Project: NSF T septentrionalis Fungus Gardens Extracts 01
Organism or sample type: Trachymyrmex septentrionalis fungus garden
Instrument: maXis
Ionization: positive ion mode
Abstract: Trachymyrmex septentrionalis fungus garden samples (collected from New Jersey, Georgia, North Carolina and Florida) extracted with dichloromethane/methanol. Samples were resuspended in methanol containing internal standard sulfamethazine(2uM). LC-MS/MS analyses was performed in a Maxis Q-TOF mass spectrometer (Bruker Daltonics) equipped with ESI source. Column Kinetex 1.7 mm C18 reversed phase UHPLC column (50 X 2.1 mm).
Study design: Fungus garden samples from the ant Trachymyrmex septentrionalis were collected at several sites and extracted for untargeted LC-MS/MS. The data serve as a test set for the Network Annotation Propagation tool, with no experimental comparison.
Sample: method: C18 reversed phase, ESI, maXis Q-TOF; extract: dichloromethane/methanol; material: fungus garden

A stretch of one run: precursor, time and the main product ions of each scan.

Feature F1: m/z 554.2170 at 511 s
223.065/28
225.045/45
225.095/45
239.143/1000
240.146/219
241.150/21
285.008/85
299.060/98
300.054/23
316.081/46
331.170/26
355.066/108
356.077/21
356.113/62
387.222/24
498.152/84
499.153/45
554.218/126

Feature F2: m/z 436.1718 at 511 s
179.087/117
192.095/86
223.114/203
224.113/153
228.987/84
254.054/163
285.167/110
298.124/107
301.149/106
302.164/214
304.115/82
311.297/80
331.153/114
332.110/985
333.114/295
334.105/88
358.125/1000
358.218/83
359.128/263
375.297/93
434.375/94
436.171/994

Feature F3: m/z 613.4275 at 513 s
189.089/10
189.131/11
216.136/14
219.086/11
229.078/9
248.245/10
251.087/14
253.206/13
255.232/10
283.253/12
309.278/16
310.277/17
311.285/34
312.216/21
325.249/10
327.229/9
331.975/11
400.408/10
526.320/13
553.485/24
598.537/12
613.428/1000

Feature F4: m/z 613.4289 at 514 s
181.155/25
209.099/27
217.048/22
247.240/18
264.084/20
265.117/26
270.162/19
283.271/19
308.144/35
308.183/19
311.296/20
327.229/19
331.224/19
332.308/20
354.314/20
399.397/34
406.327/28
413.212/26
506.343/22
526.417/20
553.496/20
613.425/1000

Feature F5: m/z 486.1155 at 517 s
172.115/225
184.112/176
189.052/125
191.140/118
216.082/120
230.094/125
246.128/142
247.045/179
257.108/141
258.138/130
263.056/130
277.084/231
287.154/876
288.158/131
289.154/146
318.250/129
319.127/1000
320.136/198
359.096/118
364.395/108
410.400/188
483.362/166

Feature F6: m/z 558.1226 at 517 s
182.010/385
223.191/152
226.051/207
227.003/173
227.054/186
245.095/144
255.045/334
261.074/148
285.011/214
300.059/159
300.157/175
301.153/300
306.949/161
345.093/171
371.252/167
390.121/152
443.252/425
452.421/184
454.056/323
482.270/156
556.312/243
558.123/1000

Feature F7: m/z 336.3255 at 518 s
196.206/34
198.184/48
202.090/63
210.184/95
212.236/40
219.211/184
224.205/87
225.208/71
236.235/96
237.219/79
254.246/136
255.255/83
256.265/68
263.236/37
267.250/31
334.317/39
336.323/1000

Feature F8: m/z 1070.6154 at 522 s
211.131/426
212.142/342
229.145/748
271.056/326
329.235/453
353.145/321
357.192/368
457.286/816
458.280/853
479.211/1000
480.216/292
496.353/355
575.492/453
597.321/434
598.320/318
686.419/313
707.350/1000
708.353/513
803.520/413
804.532/329
805.542/426
1009.598/469

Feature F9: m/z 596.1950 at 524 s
177.051/27
182.011/26
191.143/444
192.148/69
193.101/20
225.999/28
247.079/32
312.296/23
323.199/62
338.220/28
383.221/119
390.029/34
391.036/21
406.061/48
446.090/418
447.093/97
448.087/64
484.068/20
540.131/211
541.134/118
542.133/37
596.195/1000

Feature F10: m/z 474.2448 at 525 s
169.041/60
173.131/141
173.215/56
191.142/877
192.095/40
192.176/50
225.127/95
239.139/47
267.172/34
268.068/42
269.080/41
284.061/35
284.100/50
295.076/35
308.221/41
309.217/59
324.142/161
418.181/1000
419.185/438
420.193/70
472.395/53
474.244/926

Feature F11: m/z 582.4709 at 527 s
223.186/73
251.047/73
271.920/65
311.294/871
312.295/185
335.154/59
337.097/59
357.145/68
368.351/1000
369.355/380
370.359/79
371.207/57
386.298/76
391.212/73
396.227/56
410.265/59
482.454/58
497.262/61
514.407/70
522.244/69
562.372/61
582.471/103

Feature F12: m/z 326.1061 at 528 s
166.987/95
199.967/605
200.967/54
201.957/21
238.143/40
242.213/47
242.248/1000
243.254/244
244.264/41
265.132/31
323.334/30
324.327/60
